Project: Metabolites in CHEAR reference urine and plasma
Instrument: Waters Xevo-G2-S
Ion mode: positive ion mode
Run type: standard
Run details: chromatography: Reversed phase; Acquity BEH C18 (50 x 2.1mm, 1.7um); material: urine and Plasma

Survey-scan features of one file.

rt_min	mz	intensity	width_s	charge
7.48	277.859	3.0e3	28	-
7.48	505.754	1.8e3	21	-
7.48	94.044	9.9e2	33	-
7.48	336.803	9.4e2	13	-
7.48	527.783	8.2e2	21	-
7.49	97.968	1.7e3	27	-
7.49	585.715	1.5e3	13	-
7.49	186.962	1.3e3	7	-
7.49	417.852	8.8e2	8	-
7.49	167.005	8.4e2	6	-
7.51	334.873	6.9e3	29	-
7.51	247.949	1.3e3	14	-
7.51	318.885	1.2e3	11	-
7.51	160.960	9.2e2	9	-
7.53	234.949	8.1e3	34	-
7.53	143.981	1.5e3	5	-
7.53	407.809	1.0e3	9	-
7.53	199.975	8.0e2	6	-
7.54	201.990	3.8e3	39	-
7.54	279.858	1.2e3	13	-
7.54	261.903	1.1e3	9	-
7.54	119.524	1.1e3	19	-
7.54	167.946	9.4e2	18	-
7.54	249.928	8.1e2	8	-
7.56	157.005	1.4e3	24	-
7.56	247.936	1.2e3	16	-
7.56	332.878	7.9e2	8	-
7.58	234.959	4.1e3	10	-
7.58	249.939	2.4e3	27	-
7.58	339.862	1.8e3	31	-
7.58	386.832	1.0e3	10	-
7.58	623.678	8.0e2	13	-
7.60	335.873	9.2e2	11	-
7.60	407.826	9.1e2	19	-
7.60	527.772	8.5e2	16	-
7.60	167.942	8.3e2	17	-
7.60	282.916	8.3e2	17	-
7.61	186.986	1.8e3	5	-
7.61	239.937	1.7e3	31	-
7.61	271.926	1.2e3	10	-
7.61	172.978	8.0e2	15	-
7.63	193.931	2.2e3	13	-
7.63	186.959	1.2e3	17	-
7.63	332.883	1.0e3	8	-
7.63	279.854	9.7e2	8	-
7.65	375.895	1.5e3	18	-
7.65	480.806	1.5e3	18	-
7.65	291.886	1.4e3	7	-
7.65	439.772	1.3e3	10	-
7.65	556.277	1.1e3	30	-
7.66	172.956	1.1e4	51	-
7.68	229.142	1.1e3	30	-
7.68	375.863	8.5e2	14	-
7.70	234.949	9.5e3	16	1
7.70	247.944	1.9e3	16	-
7.70	405.827	1.8e3	9	-
7.70	143.981	1.2e3	6	-
7.70	119.520	7.9e2	20	-
7.70	275.940	7.9e2	6	-
7.71	193.926	2.3e3	11	-
7.71	186.980	1.3e3	21	-
7.71	160.964	1.3e3	23	-
7.71	407.817	9.6e2	17	-
7.73	405.821	1.8e3	8	-
7.73	130.533	9.8e2	41	-
7.73	132.531	9.4e2	10	-
7.73	527.787	8.7e2	17	-
7.73	179.015	7.9e2	20	-
7.75	286.891	1.3e3	5	-
7.75	291.895	1.3e3	10	-
7.75	151.035	1.0e3	35	-
7.77	185.006	1.3e3	8	-
7.77	130.008	1.0e3	39	-
7.79	146.980	2.6e3	21	-
7.82	114.017	1.5e3	17	-
7.82	286.897	8.7e2	11	-
7.84	185.965	2.3e3	10	-
7.84	193.930	1.9e3	10	-
7.84	190.979	1.4e3	16	-
7.84	239.930	1.2e3	7	-
7.84	247.934	9.3e2	16	-
7.85	295.884	2.3e3	12	-
7.85	109.522	1.8e3	20	-
7.85	140.961	1.5e3	14	-
7.85	289.889	1.1e3	10	-
7.85	299.880	8.7e2	20	-
7.87	181.988	2.6e3	11	-
7.87	132.003	1.6e3	21	-
7.87	149.953	1.6e3	17	-
7.87	297.879	1.2e3	16	-
7.87	386.846	9.4e2	17	-
7.89	201.992	2.1e3	6	-
7.89	180.951	8.2e2	10	-
7.90	252.068	1.4e3	22	-
7.90	186.984	8.5e2	6	-
7.92	195.995	9.0e2	20	-
7.92	140.990	8.9e2	9	-
7.92	192.976	8.8e2	8	-
7.94	236.946	1.2e3	10	-
7.94	223.988	8.7e2	10	-
7.96	158.003	4.0e3	31	-
7.96	323.876	1.1e3	7	-
7.96	282.908	9.1e2	9	-
7.96	109.518	8.0e2	9	-
7.97	98.984	1.7e3	29	-
7.97	323.884	1.2e3	6	-
7.97	417.848	1.2e3	6	-
7.97	291.897	9.7e2	8	-
7.97	423.809	8.3e2	11	-
7.97	364.903	8.0e2	9	-
7.99	167.013	1.6e4	7	1
7.99	125.986	1.5e4	8	-
7.99	102.034	1.4e4	10	-
7.99	122.547	4.8e3	7	-
7.99	81.520	2.3e3	12	-
7.99	177.975	1.1e3	14	-
8.01	102.535	2.1e3	11	-
8.01	195.990	1.0e3	5	-
8.01	312.942	9.5e2	15	-
